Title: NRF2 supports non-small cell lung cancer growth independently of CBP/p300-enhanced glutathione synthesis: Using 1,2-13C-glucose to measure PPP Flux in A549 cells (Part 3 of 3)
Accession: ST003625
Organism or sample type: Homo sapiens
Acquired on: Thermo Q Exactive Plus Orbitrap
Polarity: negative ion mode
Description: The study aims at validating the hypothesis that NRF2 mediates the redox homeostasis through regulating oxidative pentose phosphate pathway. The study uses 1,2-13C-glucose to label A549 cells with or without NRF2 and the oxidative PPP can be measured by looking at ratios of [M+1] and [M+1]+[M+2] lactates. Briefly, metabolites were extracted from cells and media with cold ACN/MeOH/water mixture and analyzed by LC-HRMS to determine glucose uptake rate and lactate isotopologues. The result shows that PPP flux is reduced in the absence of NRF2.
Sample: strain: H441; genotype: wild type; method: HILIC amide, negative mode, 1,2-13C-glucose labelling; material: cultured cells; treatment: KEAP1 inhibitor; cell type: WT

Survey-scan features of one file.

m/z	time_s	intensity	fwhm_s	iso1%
154.061	279	2.7e6	1	-
119.016	279	1.7e6	1	-
214.033	279	1.2e6	2	-
342.979	279	1.1e6	1	-
478.828	279	4.6e6	1	-
440.872	279	2.9e6	1	-
380.935	279	2.9e6	1	-
195.050	279	2.7e6	1	-
220.899	279	2.4e6	1	-
246.960	279	2.4e6	1	-
280.921	279	2.2e6	1	-
117.018	279	2.1e6	1	-
146.045	279	2.0e6	1	-
277.033	279	1.9e6	1	-
61.987	279	1.8e6	1	-
242.965	279	1.7e6	1	-
251.989	279	1.5e6	1	-
302.903	279	1.5e6	1	-
284.916	279	1.4e6	1	-
162.998	279	1.2e6	2	-
160.961	279	1.0e6	1	-
196.054	279	8.8e5	1	-
73.028	279	6.4e5	8	-
71.013	279	6.1e5	1	-
185.154	279	3.1e5	12	-
318.877	280	2.5e6	1	-
418.890	280	1.3e6	1	-
554.823	280	4.2e6	1	-
652.801	280	2.1e6	1	-
254.991	280	1.4e6	1	-
218.932	280	9.6e5	2	-
182.943	280	6.4e5	2	-
436.869	280	5.1e5	1	-
338.892	280	4.1e5	2	-
296.895	280	2.9e6	3	-
630.818	280	1.5e6	1	-
436.828	281	2.7e6	3	-
80.962	281	1.6e6	4	-
510.859	281	1.4e6	2	-
390.900	281	5.4e5	3	-
450.838	281	3.4e5	1	-
330.879	281	1.2e6	3	-
316.869	281	1.2e6	3	-
294.928	281	6.6e5	3	-
376.927	281	3.9e5	4	-
556.787	281	3.4e5	3	-
512.823	281	3.5e6	3	-
534.805	281	1.2e6	3	-
95.980	281	1.0e6	1	-
232.902	281	7.2e5	5	-
428.856	281	5.9e5	2	-
227.900	281	5.2e5	2	-
412.025	282	9.1e5	2	-
298.858	282	3.6e5	3	-
334.880	282	4.8e6	4	-
314.048	282	2.3e6	3	-
175.035	282	1.8e6	3	-
315.051	282	1.5e6	2	-
91.030	282	1.4e6	4	-
316.054	282	1.3e6	2	-
97.972	282	1.1e6	4	-
404.053	282	8.6e5	5	-
313.044	282	7.2e5	2	-
413.028	282	4.8e5	1	-
91.049	282	3.4e5	3	-
317.058	282	5.8e5	3	-
150.979	283	9.6e5	2	-
337.906	283	6.3e5	3	-
237.055	283	3.3e5	2	-
96.959	283	3.8e6	3	-
114.055	283	2.4e6	13	-
268.974	283	2.1e6	4	-
258.038	283	7.9e5	2	-
238.963	283	7.0e5	3	-
201.016	283	5.7e5	2	-
152.986	283	4.6e5	3	-
485.102	283	3.0e5	1	-
266.968	283	3.9e6	4	8
278.950	283	3.4e6	4	-
91.030	283	1.7e6	1	-
340.995	283	7.3e5	3	-
487.109	283	3.0e5	2	-
61.017	283	4.4e6	2	-
563.124	283	3.5e6	2	28
427.007	283	3.4e5	2	-
236.902	284	1.4e6	2	-
332.006	284	3.0e5	2	-
254.913	284	3.5e6	5	-
89.023	284	2.9e6	6	-
138.979	284	2.1e6	4	-
189.040	284	1.3e6	2	-
117.018	284	1.2e6	2	-
178.883	284	8.4e5	2	-
114.935	284	6.9e5	2	-
272.089	284	4.4e5	4	-
194.900	284	4.2e5	3	-
198.893	284	3.8e5	2	-
223.020	284	3.5e5	2	-
314.880	284	3.0e5	4	-
402.039	284	2.9e5	5	-
